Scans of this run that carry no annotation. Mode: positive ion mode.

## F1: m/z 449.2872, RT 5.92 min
449.2854: 100 | 367.0973: 14 | 107.0534: 13 | 161.0452: 13 | 186.0886: 13 | 245.9908: 12 | 303.8118: 12 | 215.0887: 12 | 225.0365: 12 | 250.9351: 12 | 217.0208: 12 | 350.2530: 12 | 339.0832: 12 | 132.1024: 11 | 262.1139: 11 | 331.2129: 11 | 351.1159: 11 | 98.9785: 11 | 218.9721: 11 | 406.1455: 11 | 337.1654: 11 | 136.9337: 10

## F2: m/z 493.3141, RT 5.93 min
493.3074: 100 | 381.1860: 21 | 387.1501: 18 | 228.1764: 17 | 171.0672: 16 | 321.9621: 16 | 155.0577: 16 | 215.0871: 16 | 442.2393: 16 | 291.0198: 15 | 398.9536: 15 | 204.9720: 14 | 199.1441: 14 | 140.9689: 14 | 366.2131: 13 | 220.0720: 12 | 301.1429: 12 | 452.1300: 12 | 300.1525: 12 | 425.1384: 12 | 490.8181: 12 | 139.0754: 11

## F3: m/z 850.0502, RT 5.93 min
807.9995: 100 | 675.9855: 22 | 809.0130: 17 | 543.9573: 16 | 470.8004: 15 | 788.2513: 15 | 133.9941: 14 | 277.2289: 14 | 492.8132: 14 | 227.9329: 14 | 394.3633: 14 | 651.0085: 14 | 567.0186: 13 | 107.9655: 13 | 343.1709: 13 | 360.3257: 13 | 523.9451: 13 | 299.9336: 13 | 610.9916: 13 | 676.0729: 13 | 451.9573: 12 | 498.1473: 12

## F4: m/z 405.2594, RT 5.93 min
405.2597: 100 | 212.1432: 20 | 265.1548: 14 | 292.0563: 14 | 187.0728: 13 | 255.1045: 13 | 293.1423: 13 | 371.2426: 13 | 185.1206: 13 | 209.0297: 13 | 193.0433: 13 | 266.1118: 12 | 134.0932: 12 | 199.1272: 12 | 251.1590: 12 | 316.8931: 12 | 164.0419: 11 | 207.0374: 11 | 359.2355: 11 | 186.1239: 11 | 339.2114: 10 | 128.0438: 10

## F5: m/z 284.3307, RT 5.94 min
284.3342: 100 | 147.0448: 40 | 93.0677: 38 | 213.1257: 35 | 213.1009: 35 | 109.0685: 34 | 171.1062: 34 | 183.1221: 34 | 182.1001: 33 | 187.1354: 33 | 185.1125: 32 | 194.9728: 31 | 159.9483: 30 | 99.9890: 29 | 186.1402: 28 | 198.1258: 28 | 209.1103: 28 | 268.1635: 27 | 183.2272: 25 | 229.1364: 25 | 212.1432: 21 | 82.0046: 19

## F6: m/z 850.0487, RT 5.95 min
807.9987: 100 | 808.9990: 39 | 675.9819: 37 | 61.9291: 32 | 315.6754: 25 | 795.3752: 25 | 248.9140: 24 | 617.0529: 24 | 353.9690: 23 | 569.7755: 23 | 267.9917: 22 | 694.0082: 22 | 627.9877: 22 | 616.0052: 21 | 287.1788: 21 | 292.9175: 21 | 351.1251: 20 | 441.3357: 20 | 543.9385: 20 | 635.9670: 20 | 313.0957: 20 | 441.9757: 20

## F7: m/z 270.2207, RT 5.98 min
270.2202: 100 | 171.1041: 91 | 184.1114: 37 | 172.1090: 31 | 170.0975: 29 | 143.9789: 17 | 182.8394: 17 | 156.9769: 16 | 182.0652: 16 | 210.0121: 15 | 169.0841: 15 | 156.0807: 14 | 158.0971: 14 | 159.1840: 14 | 98.9765: 14 | 183.1060: 13 | 184.1443: 12 | 138.9628: 12 | 85.8719: 11 | 185.1190: 11 | 135.0953: 11 | 224.1059: 11

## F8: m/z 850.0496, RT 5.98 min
807.9991: 100 | 809.0032: 23 | 676.9841: 14 | 675.9653: 13 | 133.9826: 11 | 635.9733: 11 | 439.1725: 11 | 449.4087: 11 | 320.9950: 11 | 563.1295: 11 | 299.1534: 10 | 441.0222: 10 | 439.9778: 10 | 490.0247: 10 | 166.9223: 10 | 558.0588: 10 | 370.9857: 9 | 460.9628: 9 | 806.1269: 9 | 847.5361: 9 | 276.9738: 9 | 350.1300: 9

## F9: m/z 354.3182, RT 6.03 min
161.0553: 100 | 142.9371: 96 | 111.1129: 94 | 152.8917: 94 | 177.0089: 87 | 189.0789: 87 | 99.0577: 85 | 219.1783: 85 | 136.0106: 83 | 284.0640: 83 | 240.1694: 81 | 132.0795: 79 | 180.1393: 79 | 101.0385: 75 | 97.0573: 72 | 173.1299: 68 | 202.0786: 68 | 155.0527: 66 | 204.0925: 66 | 331.2020: 64 | 158.9782: 60 | 58.8987: 57

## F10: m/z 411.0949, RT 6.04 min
191.1207: 100 | 183.0979: 53 | 408.3223: 53 | 173.1299: 51 | 351.1437: 51 | 116.0529: 48 | 60.0052: 44 | 250.1758: 44 | 187.0619: 43 | 145.0987: 42 | 339.6771: 42 | 187.9422: 40 | 275.1780: 40 | 245.1513: 38 | 323.2132: 38 | 203.0645: 37 | 234.1253: 37 | 301.0048: 36 | 297.2767: 35 | 225.0394: 34 | 343.1376: 33 | 248.9903: 31

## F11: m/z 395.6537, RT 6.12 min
203.0934: 100 | 158.9763: 74 | 256.0020: 69 | 258.0008: 51 | 119.0746: 49 | 225.1177: 46 | 277.1534: 45 | 229.1080: 32 | 162.0819: 30 | 218.1135: 28 | 186.9722: 27 | 232.1258: 27 | 160.9718: 27 | 245.1402: 26 | 216.1002: 26 | 217.0973: 26 | 241.1019: 26 | 178.0919: 26 | 190.1047: 25 | 219.1131: 25 | 161.0752: 24 | 205.1018: 24

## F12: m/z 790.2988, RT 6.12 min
790.2965: 100 | 300.1761: 81 | 175.0838: 41 | 258.0053: 33 | 533.1436: 32 | 421.1998: 30 | 232.1531: 29 | 219.1253: 28 | 250.1443: 28 | 119.0741: 27 | 201.1010: 27 | 247.1190: 27 | 199.0936: 26 | 559.1644: 26 | 742.4016: 26 | 518.1355: 25 | 298.1587: 25 | 665.5160: 23 | 126.0651: 23 | 260.1456: 23 | 273.1630: 23 | 160.0717: 22

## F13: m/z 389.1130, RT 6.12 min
225.0435: 100 | 207.0323: 41 | 299.0611: 31 | 223.0639: 30 | 226.0440: 29 | 149.0235: 17 | 227.0345: 16 | 265.0204: 16 | 281.0501: 13 | 283.0215: 13 | 300.0587: 13 | 268.9943: 12 | 284.0293: 12 | 221.1392: 12 | 133.0080: 11 | 190.9984: 11 | 209.0114: 11 | 266.9975: 11 | 92.0109: 10 | 180.8828: 10 | 359.3026: 9 | 148.0554: 8

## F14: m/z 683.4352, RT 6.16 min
683.4323: 100 | 680.4662: 17 | 383.1754: 16 | 388.7277: 15 | 237.1072: 14 | 259.0873: 13 | 274.8976: 13 | 434.8620: 12 | 449.1177: 12 | 419.2373: 12 | 341.3777: 11 | 649.1919: 11 | 261.1674: 11 | 576.7426: 11 | 597.9454: 11 | 241.9061: 10 | 488.7964: 10 | 216.9945: 10 | 217.0561: 10 | 361.2141: 10 | 449.2316: 10 | 597.3151: 10

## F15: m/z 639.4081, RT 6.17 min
639.4086: 100 | 199.0974: 13 | 597.4449: 13 | 365.1361: 11 | 215.0793: 10 | 136.8895: 10 | 625.7006: 10 | 150.1333: 10 | 294.8897: 10 | 267.0738: 9 | 391.1841: 9 | 427.1147: 9 | 636.4553: 9 | 160.9897: 9 | 172.0683: 9 | 236.0571: 8 | 498.4939: 8 | 362.2032: 8 | 461.1167: 8 | 347.1777: 8 | 413.0456: 8 | 193.0378: 8

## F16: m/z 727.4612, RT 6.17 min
727.4650: 100 | 285.7270: 31 | 417.2513: 31 | 390.1810: 29 | 603.3899: 28 | 213.1736: 28 | 239.1373: 26 | 252.1156: 26 | 368.1964: 26 | 454.4268: 26 | 257.0155: 26 | 599.2560: 25 | 689.2974: 25 | 85.0715: 25 | 167.1796: 25 | 247.7420: 25 | 283.2629: 25 | 414.2317: 25 | 525.9102: 25 | 171.0776: 24 | 458.2874: 24 | 513.2708: 24

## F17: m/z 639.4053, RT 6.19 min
639.4082: 100 | 108.0793: 11 | 331.1767: 11 | 553.2795: 11 | 450.9374: 10 | 302.1973: 10 | 185.0827: 10 | 268.2003: 9 | 194.1510: 9 | 407.2895: 9 | 347.1607: 9 | 249.1349: 9 | 303.1461: 9 | 325.2776: 9 | 370.2616: 9 | 554.3131: 9 | 253.0741: 8 | 287.1410: 8 | 218.0806: 8 | 359.2498: 8 | 261.0420: 8 | 289.1351: 8

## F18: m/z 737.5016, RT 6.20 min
737.5046: 100 | 536.1147: 31 | 405.0031: 31 | 196.1028: 25 | 285.1553: 23 | 424.1131: 23 | 461.1722: 23 | 735.4740: 22 | 140.0748: 21 | 432.2180: 21 | 455.0634: 21 | 302.1973: 21 | 580.2562: 21 | 108.0462: 20 | 219.1017: 20 | 432.1819: 20 | 100.9965: 20 | 250.1129: 20 | 281.1598: 20 | 367.1736: 20 | 544.1123: 20 | 695.1780: 20

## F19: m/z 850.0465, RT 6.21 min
807.9979: 100 | 675.9584: 15 | 695.9973: 14 | 543.9651: 13 | 809.0026: 13 | 399.9881: 12 | 482.7604: 12 | 655.9681: 12 | 682.3653: 12 | 847.5656: 12 | 563.9614: 11 | 349.1068: 11 | 582.0558: 11 | 198.9729: 10 | 245.9336: 10 | 271.8668: 10 | 676.0678: 10 | 344.9395: 10 | 517.2104: 10 | 683.4992: 10 | 227.0025: 9 | 569.2818: 9

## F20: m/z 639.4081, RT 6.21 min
639.4001: 100 | 113.0579: 37 | 178.9980: 29 | 365.1324: 29 | 369.1902: 29 | 131.0454: 28 | 507.4751: 28 | 331.2241: 26 | 412.9046: 26 | 219.1814: 24 | 468.1270: 24 | 299.8769: 23 | 336.1066: 23 | 410.8442: 23 | 101.9489: 22 | 311.2567: 22 | 491.3741: 22 | 226.9545: 21 | 231.1805: 21 | 413.7904: 21 | 186.1186: 20 | 239.2359: 20

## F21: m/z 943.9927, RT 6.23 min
943.9955: 100 | 497.5746: 49 | 707.0729: 48 | 824.5462: 48 | 234.1255: 41 | 635.8004: 39 | 287.1587: 35 | 363.8670: 35 | 430.0031: 35 | 453.1973: 34 | 845.4460: 34 | 221.1212: 32 | 492.3761: 32 | 712.0724: 32 | 311.1338: 31 | 443.2111: 31 | 479.7302: 30 | 921.9781: 30 | 492.6808: 30 | 194.0929: 29 | 372.8398: 29 | 412.6696: 28

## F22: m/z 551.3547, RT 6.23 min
551.3484: 100 | 465.2462: 17 | 199.0964: 15 | 303.1420: 15 | 151.1495: 11 | 127.0330: 11 | 297.2769: 11 | 256.9657: 11 | 292.9278: 11 | 484.2746: 10 | 393.1392: 10 | 115.9612: 10 | 215.0852: 10 | 446.1953: 10 | 266.9307: 9 | 184.9474: 9 | 259.1130: 9 | 397.1668: 9 | 459.1742: 9 | 528.2910: 9 | 166.9378: 9 | 171.0614: 9

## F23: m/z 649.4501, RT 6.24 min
649.4507: 100 | 194.0973: 92 | 314.0369: 43 | 312.0262: 37 | 211.1068: 36 | 170.0587: 34 | 182.1109: 28 | 210.1019: 26 | 261.0035: 25 | 168.0764: 25 | 311.9980: 24 | 288.0937: 23 | 302.1317: 23 | 142.0688: 22 | 185.1559: 22 | 256.0072: 22 | 155.0677: 21 | 184.0796: 21 | 260.0141: 21 | 336.1320: 21 | 626.9958: 21 | 156.0432: 20

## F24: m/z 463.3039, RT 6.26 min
463.3022: 100 | 282.0348: 13 | 301.0584: 13 | 229.0159: 12 | 215.0822: 12 | 225.0388: 12 | 355.6974: 12 | 172.1153: 11 | 207.0345: 11 | 449.9531: 11 | 102.0031: 11 | 313.2049: 10 | 318.7986: 10 | 345.9861: 10 | 199.1188: 10 | 266.9924: 10 | 357.2268: 10 | 299.1120: 9 | 377.2002: 9 | 418.2393: 9 | 223.0732: 9 | 285.0074: 9

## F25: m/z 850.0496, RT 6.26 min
808.0033: 100 | 808.9937: 42 | 676.0044: 31 | 635.9632: 24 | 655.9794: 17 | 749.5988: 17 | 675.9717: 16 | 219.9923: 16 | 808.1033: 15 | 497.0728: 15 | 181.0809: 14 | 533.3118: 14 | 162.9832: 14 | 169.1126: 14 | 595.9424: 13 | 107.9696: 12 | 391.9481: 12 | 661.9777: 12 | 276.9705: 11 | 341.1460: 11 | 188.8847: 11 | 482.0606: 11

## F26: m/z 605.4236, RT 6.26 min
605.4191: 100 | 498.4938: 28 | 574.7462: 27 | 316.2013: 25 | 186.0886: 24 | 373.1856: 22 | 396.0568: 22 | 229.9265: 21 | 259.9401: 21 | 326.2690: 21 | 312.1983: 21 | 329.1889: 21 | 434.2022: 21 | 187.0238: 20 | 602.3831: 20 | 240.9968: 19 | 269.2084: 19 | 326.2187: 18 | 506.0992: 18 | 603.3892: 18 | 347.2608: 17 | 486.2210: 17

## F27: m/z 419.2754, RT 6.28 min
419.2781: 100 | 170.0716: 31 | 333.1682: 30 | 62.0811: 29 | 292.1346: 27 | 192.9963: 26 | 209.1103: 25 | 417.2428: 25 | 289.1249: 23 | 404.4145: 23 | 222.8949: 22 | 295.2008: 21 | 297.2321: 21 | 309.3808: 21 | 290.7991: 21 | 350.2567: 21 | 129.9268: 20 | 286.0231: 20 | 289.2061: 20 | 297.2561: 19 | 293.1251: 19 | 156.0726: 18

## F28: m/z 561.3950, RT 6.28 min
561.3942: 100 | 280.2595: 15 | 50.0636: 14 | 297.1704: 12 | 306.2451: 12 | 341.2379: 12 | 266.1053: 12 | 500.1127: 12 | 139.1130: 11 | 243.1738: 11 | 189.9119: 11 | 297.0606: 11 | 393.2140: 10 | 432.4787: 10 | 309.8571: 10 | 291.0877: 10 | 222.0577: 9 | 328.8410: 9 | 340.2129: 9 | 460.1982: 9 | 420.1710: 9 | 559.3574: 9

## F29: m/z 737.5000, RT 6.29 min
737.5042: 100 | 160.9669: 15 | 340.0220: 13 | 555.5885: 12 | 709.0693: 12 | 493.6044: 12 | 345.1944: 11 | 117.0909: 10 | 156.9470: 10 | 633.5663: 10 | 203.0957: 10 | 457.9764: 10 | 458.8287: 10 | 349.1959: 10 | 371.1660: 10 | 377.7364: 10 | 359.2422: 9 | 731.7404: 9 | 732.6290: 9 | 735.4245: 9 | 375.2557: 9 | 554.8616: 9

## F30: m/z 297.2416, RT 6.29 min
131.0841: 100 | 167.0766: 98 | 171.1089: 96 | 173.0959: 96 | 97.0965: 89 | 210.1275: 89 | 266.1735: 89 | 212.1490: 85 | 167.0098: 80 | 198.1399: 80 | 200.1058: 80 | 257.1080: 76 | 102.0936: 73 | 268.1123: 73 | 235.1772: 65 | 184.1092: 62 | 179.0538: 60 | 226.1575: 60 | 274.8579: 60 | 203.0475: 58 | 177.1175: 56 | 260.9803: 56

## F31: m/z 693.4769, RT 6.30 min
693.4707: 100 | 668.1573: 10 | 394.2290: 10 | 638.5408: 10 | 314.1426: 9 | 432.2512: 8 | 373.4011: 8 | 425.8652: 8 | 226.9514: 8 | 385.1454: 8 | 629.1006: 8 | 183.0710: 8 | 514.2723: 7 | 371.1699: 7 | 421.2161: 7 | 273.2172: 7 | 356.2007: 7 | 680.5206: 7 | 229.8269: 7 | 497.2726: 7 | 556.8795: 7 | 389.1987: 7

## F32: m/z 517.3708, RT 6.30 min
517.3683: 100 | 338.2628: 24 | 391.1920: 23 | 369.2513: 22 | 107.9676: 21 | 376.2023: 21 | 418.7810: 21 | 433.9328: 21 | 453.2354: 20 | 161.1008: 20 | 178.8994: 20 | 199.1497: 20 | 297.2356: 19 | 419.1640: 19 | 136.1198: 18 | 326.8626: 18 | 345.2425: 18 | 269.8751: 17 | 410.2270: 17 | 434.2646: 17 | 447.2595: 17 | 221.1511: 17

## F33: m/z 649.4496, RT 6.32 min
649.4449: 100 | 350.2822: 10 | 476.0796: 10 | 247.0815: 9 | 187.9313: 9 | 645.6217: 9 | 406.1616: 9 | 233.0517: 9 | 341.2491: 9 | 301.2018: 9 | 371.1594: 9 | 583.6942: 8 | 319.2102: 8 | 550.8325: 8 | 578.4216: 8 | 640.6298: 8 | 588.1409: 8 | 333.2300: 7 | 363.1118: 7 | 595.6318: 7 | 532.2875: 7 | 565.9623: 7

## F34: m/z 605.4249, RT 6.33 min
605.4206: 100 | 413.9603: 9 | 295.1564: 7 | 323.1919: 7 | 260.1039: 7 | 139.0731: 7 | 257.2645: 6 | 290.0937: 6 | 371.2514: 6 | 445.3044: 6 | 321.1663: 6 | 327.2441: 6 | 368.3607: 6 | 438.2555: 6 | 542.3363: 6 | 324.1013: 5 | 603.3264: 5 | 298.6820: 5 | 506.2651: 5 | 587.2338: 5 | 388.2844: 5 | 438.4638: 5

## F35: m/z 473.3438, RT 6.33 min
473.3397: 100 | 224.0732: 49 | 229.1576: 30 | 256.1643: 30 | 457.3166: 30 | 405.2396: 26 | 311.1759: 26 | 296.6971: 25 | 383.2572: 25 | 158.8904: 24 | 161.1286: 24 | 270.1368: 24 | 234.9759: 23 | 278.1444: 23 | 330.2213: 22 | 384.1890: 22 | 226.8105: 21 | 274.1754: 21 | 407.0365: 20 | 350.2754: 20 | 369.1634: 20 | 307.0049: 19

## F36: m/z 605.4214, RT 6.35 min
605.4198: 100 | 421.0285: 10 | 475.1986: 10 | 124.9971: 9 | 537.3970: 8 | 191.1456: 7 | 379.2158: 7 | 231.0870: 7 | 189.0135: 7 | 289.2029: 7 | 445.8970: 7 | 331.1769: 7 | 351.9128: 7 | 356.9149: 7 | 301.1259: 7 | 327.2875: 7 | 195.0897: 6 | 603.3071: 6 | 347.7546: 6 | 400.3664: 6 | 509.4229: 6 | 198.9673: 6

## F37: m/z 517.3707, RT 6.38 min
517.3679: 100 | 212.7496: 11 | 368.1737: 10 | 156.0607: 9 | 303.1636: 9 | 144.0554: 8 | 217.0767: 8 | 329.0722: 8 | 325.0337: 7 | 195.9969: 7 | 302.9626: 7 | 332.3043: 7 | 505.3118: 7 | 281.9548: 7 | 376.9750: 7 | 377.2494: 7 | 515.3557: 7 | 423.4168: 7 | 496.0442: 7 | 221.1867: 6 | 224.1179: 6 | 459.7460: 6

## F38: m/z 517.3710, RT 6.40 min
517.3717: 100 | 216.1011: 10 | 102.0956: 10 | 323.2167: 10 | 182.9901: 8 | 515.3629: 8 | 234.0065: 7 | 282.0582: 7 | 290.1681: 7 | 447.2803: 7 | 223.0672: 7 | 408.3223: 7 | 470.3815: 7 | 168.9780: 6 | 283.2260: 6 | 407.4379: 6 | 311.2916: 6 | 470.8866: 6 | 247.1001: 6 | 236.9508: 6 | 487.9428: 6 | 228.1853: 6

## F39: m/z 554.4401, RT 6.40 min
340.3193: 100 | 283.2633: 61 | 341.3238: 24 | 123.1215: 23 | 366.3361: 19 | 284.2649: 17 | 368.3567: 14 | 256.1559: 14 | 284.9466: 13 | 300.0283: 13 | 342.3160: 13 | 102.0888: 13 | 283.2963: 12 | 323.2596: 11 | 350.9684: 11 | 56.9718: 11 | 128.1114: 11 | 237.1009: 11 | 281.0596: 11 | 397.1269: 11 | 451.2205: 11 | 370.6675: 10

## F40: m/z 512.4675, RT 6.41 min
368.3558: 100 | 311.2935: 68 | 171.0437: 31 | 303.0801: 31 | 209.0124: 30 | 342.2091: 29 | 375.1529: 28 | 386.1810: 28 | 143.0894: 28 | 203.1353: 28 | 212.1461: 28 | 224.2012: 27 | 254.1231: 27 | 328.3178: 27 | 369.3701: 26 | 413.4136: 26 | 235.1222: 25 | 261.0065: 25 | 272.8093: 25 | 298.2589: 25 | 512.4689: 25 | 187.9230: 23

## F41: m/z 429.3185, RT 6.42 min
429.3148: 100 | 138.9909: 13 | 147.1172: 8 | 186.1293: 8 | 344.4107: 8 | 351.3563: 7 | 262.7425: 7 | 337.1726: 7 | 299.0638: 7 | 367.1505: 7 | 121.9406: 7 | 385.2488: 7 | 158.0936: 7 | 109.1017: 7 | 220.0218: 7 | 355.4271: 7 | 391.1874: 7 | 136.9267: 6 | 302.6714: 6 | 172.9911: 6 | 424.1539: 6 | 249.2605: 6

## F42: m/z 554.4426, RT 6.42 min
340.3146: 100 | 102.0903: 59 | 283.2622: 51 | 341.3135: 42 | 350.2640: 41 | 172.1126: 38 | 207.9577: 38 | 379.1379: 36 | 363.2064: 35 | 551.8182: 34 | 249.9837: 32 | 291.2065: 32 | 331.2309: 32 | 489.0602: 32 | 123.1209: 30 | 404.2583: 30 | 349.1772: 30 | 366.3120: 30 | 497.3168: 30 | 342.3159: 29 | 411.3967: 29 | 285.0208: 28

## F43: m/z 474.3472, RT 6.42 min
474.3401: 100 | 388.6529: 49 | 462.2412: 47 | 285.1586: 44 | 218.9809: 40 | 194.1177: 38 | 455.1949: 38 | 419.4980: 33 | 347.0790: 33 | 357.1477: 33 | 213.1590: 32 | 279.1443: 32 | 468.6908: 32 | 301.1429: 31 | 303.6729: 30 | 368.3490: 30 | 235.9500: 29 | 405.1632: 29 | 457.2652: 29 | 178.9978: 28 | 291.1046: 28 | 332.4092: 28

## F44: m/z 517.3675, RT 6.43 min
258.1078: 100 | 212.1431: 95 | 115.0196: 92 | 194.1371: 86 | 301.1877: 86 | 286.1880: 83 | 192.8138: 71 | 340.3340: 71 | 239.0941: 70 | 236.9569: 67 | 121.0236: 65 | 225.0453: 65 | 231.0686: 65 | 229.8842: 64 | 445.1277: 64 | 125.0926: 62 | 273.1710: 60 | 301.1497: 60 | 515.3423: 60 | 370.3534: 57 | 431.2129: 57 | 140.1430: 56

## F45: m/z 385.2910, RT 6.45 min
385.2898: 100 | 311.9312: 14 | 107.1419: 13 | 185.1234: 13 | 241.0679: 13 | 271.1583: 13 | 369.2359: 13 | 171.0412: 12 | 181.1050: 12 | 241.1421: 12 | 234.9179: 12 | 317.0916: 12 | 328.2782: 12 | 332.6743: 12 | 147.0786: 11 | 368.2040: 11 | 270.1531: 10 | 170.0872: 10 | 225.1470: 10 | 340.2570: 10 | 133.0971: 10 | 360.1935: 10

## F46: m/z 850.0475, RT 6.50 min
807.9929: 100 | 809.0012: 41 | 675.9697: 26 | 655.9744: 21 | 299.9387: 20 | 523.9338: 18 | 319.9438: 17 | 152.9976: 17 | 256.9547: 16 | 808.8074: 15 | 175.9856: 15 | 607.9744: 15 | 327.9176: 14 | 767.9869: 14 | 696.0229: 14 | 276.9108: 13 | 259.9561: 13 | 650.0083: 13 | 686.4313: 13 | 243.9876: 13 | 336.1318: 13 | 502.9563: 13

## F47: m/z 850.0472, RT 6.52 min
808.0000: 100 | 808.9918: 34 | 583.9487: 29 | 431.9448: 23 | 217.9835: 22 | 370.8438: 22 | 245.9354: 21 | 292.9242: 20 | 523.7850: 20 | 357.8815: 20 | 147.9899: 19 | 563.6583: 19 | 351.1884: 19 | 543.9614: 19 | 556.7476: 19 | 335.0380: 18 | 621.5400: 18 | 283.9633: 18 | 391.9480: 18 | 440.8506: 18 | 348.9652: 17 | 676.0221: 17

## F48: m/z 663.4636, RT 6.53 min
663.4628: 100 | 641.3903: 9 | 451.4741: 9 | 408.2900: 8 | 311.1315: 7 | 317.1127: 7 | 552.3513: 7 | 338.1491: 7 | 351.2182: 7 | 395.4817: 7 | 584.0352: 7 | 299.1119: 7 | 229.0279: 6 | 457.2779: 6 | 495.2648: 6 | 324.8935: 6 | 482.2703: 6 | 492.1725: 6 | 497.0771: 6 | 576.3742: 6 | 219.0368: 6 | 329.9860: 6

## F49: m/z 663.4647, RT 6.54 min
663.4625: 100 | 393.2296: 9 | 199.1665: 9 | 117.0736: 9 | 313.9203: 9 | 570.2599: 9 | 84.0794: 8 | 395.4865: 8 | 485.1243: 8 | 383.0232: 8 | 408.2860: 8 | 649.5314: 8 | 177.1148: 8 | 397.1705: 8 | 326.1575: 7 | 377.1717: 7 | 513.2073: 7 | 352.0244: 7 | 217.1205: 6 | 350.2305: 6 | 319.9331: 6 | 323.2453: 6

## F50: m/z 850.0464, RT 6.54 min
808.0026: 100 | 808.9879: 29 | 236.9324: 22 | 563.9664: 20 | 790.1969: 15 | 363.2405: 15 | 186.0343: 14 | 718.0167: 14 | 807.7097: 14 | 451.9521: 13 | 462.0102: 13 | 848.0110: 13 | 808.0944: 13 | 313.1273: 13 | 348.8760: 13 | 635.9731: 13 | 809.9918: 13 | 359.9328: 12 | 480.9905: 12 | 175.9902: 12 | 261.9688: 12 | 338.3504: 12

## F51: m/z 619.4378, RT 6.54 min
619.4350: 100 | 256.2119: 11 | 334.2406: 11 | 426.2593: 9 | 309.2022: 8 | 600.7231: 8 | 158.1160: 8 | 304.1275: 8 | 330.2608: 8 | 437.2433: 8 | 538.0703: 8 | 186.0940: 7 | 438.2219: 7 | 606.2923: 7 | 280.2560: 7 | 341.2047: 7 | 343.1228: 7 | 487.3451: 7 | 139.0003: 7 | 212.0591: 7 | 237.1408: 7 | 367.2039: 7

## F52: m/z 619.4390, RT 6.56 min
619.4370: 100 | 332.2679: 12 | 289.1758: 11 | 338.2006: 10 | 500.7585: 10 | 368.4066: 9 | 167.9964: 9 | 184.1174: 9 | 380.0766: 9 | 617.4240: 9 | 184.0553: 8 | 203.1496: 8 | 306.8550: 8 | 310.2076: 8 | 468.1441: 8 | 572.9108: 8 | 141.0186: 8 | 247.1973: 8 | 480.9384: 8 | 258.1719: 8 | 282.8578: 8 | 415.2937: 8

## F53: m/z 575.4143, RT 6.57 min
575.4084: 100 | 317.2405: 13 | 163.0214: 13 | 96.0813: 12 | 219.2078: 12 | 474.8948: 12 | 101.0506: 12 | 124.0775: 12 | 400.2309: 12 | 184.9718: 12 | 146.0906: 11 | 394.2172: 11 | 483.0708: 11 | 156.1079: 11 | 245.0957: 11 | 331.1751: 11 | 393.2220: 11 | 295.1906: 10 | 363.2484: 10 | 241.1607: 10 | 511.4417: 10 | 276.1960: 9

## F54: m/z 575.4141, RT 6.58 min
575.4100: 100 | 371.1659: 12 | 109.1018: 10 | 181.0969: 8 | 527.7921: 8 | 463.1960: 8 | 301.1327: 8 | 554.8474: 8 | 548.3452: 7 | 226.0737: 7 | 273.9611: 7 | 356.9259: 7 | 262.1718: 7 | 309.2057: 7 | 524.9656: 7 | 245.0680: 7 | 573.4013: 7 | 149.0888: 6 | 236.9232: 6 | 411.8449: 6 | 500.6780: 6 | 369.3047: 6

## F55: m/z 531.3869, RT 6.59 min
531.3854: 100 | 298.0665: 11 | 313.2894: 11 | 226.9453: 10 | 235.0887: 10 | 305.2357: 10 | 260.1391: 10 | 158.9405: 9 | 424.0597: 9 | 155.9760: 9 | 191.0381: 9 | 349.1847: 9 | 314.0438: 8 | 325.2057: 8 | 376.0671: 8 | 449.4297: 8 | 319.2215: 8 | 438.1469: 8 | 248.1274: 8 | 423.2240: 8 | 60.0098: 7 | 357.1477: 7

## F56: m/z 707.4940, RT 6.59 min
707.4928: 100 | 610.2881: 27 | 456.5123: 22 | 271.2467: 22 | 340.3307: 22 | 389.3164: 22 | 130.1605: 22 | 489.2055: 19 | 227.1523: 18 | 306.1107: 18 | 209.9717: 18 | 435.2314: 18 | 579.9684: 17 | 296.0357: 17 | 288.9320: 17 | 385.1999: 16 | 264.8664: 16 | 295.1255: 16 | 309.1602: 16 | 471.9065: 16 | 509.3776: 15 | 516.7892: 15

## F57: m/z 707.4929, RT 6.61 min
707.4901: 100 | 235.0946: 23 | 301.1980: 23 | 269.9958: 21 | 389.2965: 21 | 315.9263: 20 | 313.2681: 20 | 451.9138: 19 | 366.3347: 19 | 205.1486: 18 | 275.1746: 17 | 664.4580: 17 | 447.9454: 17 | 297.2353: 16 | 335.1508: 16 | 380.1576: 15 | 139.0002: 15 | 647.4023: 15 | 288.9149: 15 | 392.2079: 15 | 624.0233: 15 | 339.1855: 14

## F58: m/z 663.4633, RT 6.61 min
663.4611: 100 | 248.1962: 13 | 278.7751: 13 | 339.0279: 12 | 424.4817: 11 | 151.0270: 11 | 350.2936: 11 | 440.1988: 11 | 462.3651: 10 | 172.9596: 10 | 339.2845: 10 | 489.2272: 10 | 311.2458: 10 | 236.0416: 9 | 385.2192: 9 | 497.2766: 9 | 507.0754: 9 | 645.0598: 9 | 383.1460: 9 | 607.3903: 9 | 640.8054: 9 | 284.2450: 9

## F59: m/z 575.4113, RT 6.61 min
575.4099: 100 | 95.0403: 39 | 283.2124: 38 | 362.1752: 36 | 107.0821: 36 | 297.2456: 36 | 153.1280: 33 | 143.0822: 31 | 371.2500: 31 | 398.1387: 30 | 236.8741: 28 | 209.0842: 27 | 533.3436: 27 | 182.9577: 26 | 399.2952: 25 | 152.1518: 24 | 341.9660: 23 | 286.1710: 23 | 323.1235: 22 | 573.4009: 21 | 309.1950: 19 | 285.0240: 19

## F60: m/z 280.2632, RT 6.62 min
149.0237: 100 | 121.0296: 45 | 91.0530: 35 | 97.0670: 34 | 183.0627: 33 | 137.1083: 32 | 169.8950: 32 | 150.0319: 31 | 167.0842: 29 | 221.0917: 27 | 240.0644: 27 | 267.1548: 27 | 179.1122: 26 | 256.0493: 26 | 156.1749: 25 | 172.1151: 25 | 220.1722: 25 | 131.0771: 24 | 235.1190: 24 | 187.9721: 23 | 265.1482: 21 | 239.0940: 19

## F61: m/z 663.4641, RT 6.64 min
663.4642: 100 | 488.1980: 19 | 439.1975: 19 | 451.9777: 18 | 292.0291: 18 | 137.0059: 17 | 101.0586: 17 | 207.2494: 16 | 496.2656: 14 | 642.7018: 14 | 387.2653: 14 | 507.4569: 14 | 499.2940: 13 | 153.0025: 13 | 371.2503: 12 | 622.5232: 12 | 245.0926: 12 | 560.1296: 12 | 218.1247: 12 | 248.9496: 12 | 486.0543: 12 | 657.9232: 12

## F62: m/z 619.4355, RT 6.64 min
619.4366: 100 | 275.1979: 11 | 338.8963: 10 | 251.0391: 9 | 336.8877: 9 | 523.4755: 9 | 379.2504: 9 | 529.0413: 9 | 165.0939: 8 | 110.1061: 8 | 371.1775: 8 | 371.2468: 8 | 616.6525: 8 | 313.2014: 8 | 339.4021: 8 | 334.2371: 7 | 305.1837: 7 | 399.3353: 7 | 410.0743: 7 | 467.9889: 7 | 239.0880: 7 | 366.2817: 7

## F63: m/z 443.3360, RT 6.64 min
213.8483: 100 | 119.9706: 91 | 150.8877: 91 | 274.1523: 83 | 115.9758: 81 | 357.1403: 81 | 427.2751: 70 | 279.0512: 68 | 268.9701: 67 | 286.0635: 65 | 360.0197: 65 | 380.2860: 62 | 259.1289: 60 | 293.1662: 60 | 329.2129: 59 | 379.8321: 59 | 151.9776: 57 | 199.0205: 57 | 116.8928: 56 | 139.9994: 56 | 294.0666: 56 | 181.0220: 54

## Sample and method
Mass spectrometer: maXis
Dose: 10 µM
Run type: standard
Extract: methanol
Study: NIH Pharmacologically Active Library
